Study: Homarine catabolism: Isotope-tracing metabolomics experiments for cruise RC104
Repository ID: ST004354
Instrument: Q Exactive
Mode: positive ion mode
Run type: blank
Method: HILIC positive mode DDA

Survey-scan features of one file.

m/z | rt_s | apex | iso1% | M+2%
213.0942 | 12 | 9.1e3 | - | -
352.3206 | 12 | 5.6e3 | - | -
195.1224 | 17 | 7.4e3 | - | -
195.1228 | 23 | 8.7e3 | - | -
162.0993 | 26 | 5.8e3 | - | -
264.1592 | 26 | 5.7e3 | - | -
83.0750 | 27 | 5.8e3 | - | -
138.0913 | 27 | 5.7e3 | - | -
445.1646 | 27 | 5.2e3 | - | -
213.0940 | 32 | 6.8e3 | - | -
482.4048 | 32 | 5.7e3 | - | -
337.3292 | 38 | 5.9e3 | - | -
95.0495 | 39 | 9.0e3 | - | -
179.1178 | 39 | 5.6e3 | - | -
167.9854 | 41 | 5.2e3 | - | -
202.9179 | 44 | 6.8e3 | - | -
186.2215 | 44 | 5.9e3 | - | -
129.1023 | 47 | 6.3e3 | - | -
199.1886 | 47 | 5.3e3 | - | -
182.1903 | 47 | 5.3e3 | - | -
83.0470 | 50 | 6.2e3 | - | -
122.0715 | 54 | 5.9e3 | - | -
195.1226 | 56 | 8.8e3 | - | -
191.1641 | 56 | 5.7e3 | - | -
73.5324 | 56 | 5.2e3 | - | -
130.1227 | 57 | 6.4e3 | - | -
112.0760 | 59 | 6.5e3 | - | -
227.1622 | 59 | 5.4e3 | - | -
225.1959 | 63 | 6.2e3 | - | -
340.3481 | 63 | 5.6e3 | - | -
213.1596 | 63 | 5.2e3 | - | -
162.0993 | 65 | 6.1e3 | - | -
399.3940 | 66 | 5.4e3 | - | -
195.1226 | 68 | 7.8e3 | - | -
371.3629 | 69 | 5.4e3 | - | -
188.0269 | 71 | 7.2e3 | - | -
195.1226 | 74 | 9.8e3 | - | -
568.2960 | 75 | 6.3e3 | - | -
213.0944 | 77 | 7.6e3 | - | -
293.1904 | 78 | 9.3e3 | - | -
83.0749 | 78 | 5.6e3 | - | -
300.2894 | 80 | 5.4e3 | - | -
404.1946 | 83 | 1.5e4 | - | -
473.2643 | 83 | 9.2e3 | - | -
140.0212 | 83 | 5.7e3 | - | -
415.2110 | 84 | 2.4e4 | 34 | -
460.2686 | 84 | 2.3e4 | 34 | -
464.2521 | 84 | 2.2e4 | - | -
384.2951 | 84 | 2.1e4 | - | -
456.2234 | 84 | 1.3e4 | - | -
331.2087 | 84 | 1.2e4 | - | -
586.2702 | 84 | 1.0e4 | - | -
215.0891 | 84 | 8.4e3 | - | -
462.2360 | 84 | 7.3e3 | - | -
182.0236 | 84 | 5.5e3 | - | -
382.2795 | 84 | 5.2e3 | - | -
479.2992 | 86 | 1.1e4 | - | -
354.2847 | 87 | 1.5e4 | - | -
438.1966 | 87 | 1.4e4 | - | -
296.2428 | 87 | 1.0e4 | - | -
514.2857 | 87 | 9.0e3 | - | -
318.3000 | 87 | 5.2e3 | - | -
421.2574 | 89 | 1.4e4 | - | -
353.1236 | 89 | 9.1e3 | - | -
398.1815 | 90 | 1.3e4 | - | -
268.2116 | 90 | 9.0e3 | - | -
510.2907 | 92 | 8.2e3 | - | -
448.2171 | 92 | 5.7e3 | - | -
293.2220 | 92 | 5.7e3 | - | -
348.2012 | 93 | 9.1e3 | - | -
321.1178 | 93 | 7.3e3 | - | -
408.2224 | 95 | 1.4e4 | - | -
524.2700 | 95 | 1.4e4 | - | -
552.3013 | 95 | 8.7e3 | - | -
163.0752 | 95 | 8.2e3 | - | -
307.0961 | 95 | 7.0e3 | - | -
209.1171 | 95 | 6.4e3 | - | -
238.1800 | 95 | 5.9e3 | - | -
135.1168 | 95 | 5.8e3 | - | -
192.1382 | 95 | 5.2e3 | - | -
327.1410 | 96 | 2.0e4 | - | -
480.2436 | 96 | 2.0e4 | - | -
324.2376 | 96 | 1.8e4 | - | -
396.2223 | 96 | 1.7e4 | - | -
392.1910 | 96 | 1.7e4 | - | -
249.1694 | 96 | 1.1e4 | - | -
266.1959 | 96 | 1.1e4 | - | -
552.2646 | 96 | 1.0e4 | - | -
532.2598 | 96 | 9.9e3 | - | -
237.1846 | 96 | 9.8e3 | - | -
111.0443 | 96 | 9.5e3 | - | -
191.1640 | 96 | 9.3e3 | - | -
464.2124 | 96 | 8.3e3 | - | -
482.2234 | 96 | 7.3e3 | - | -
252.1884 | 96 | 6.7e3 | - | -
151.1116 | 96 | 6.6e3 | - | -
125.0961 | 96 | 6.3e3 | - | -
193.0947 | 96 | 5.5e3 | - | -
187.1440 | 96 | 5.2e3 | - | -
371.1825 | 98 | 1.3e4 | - | -
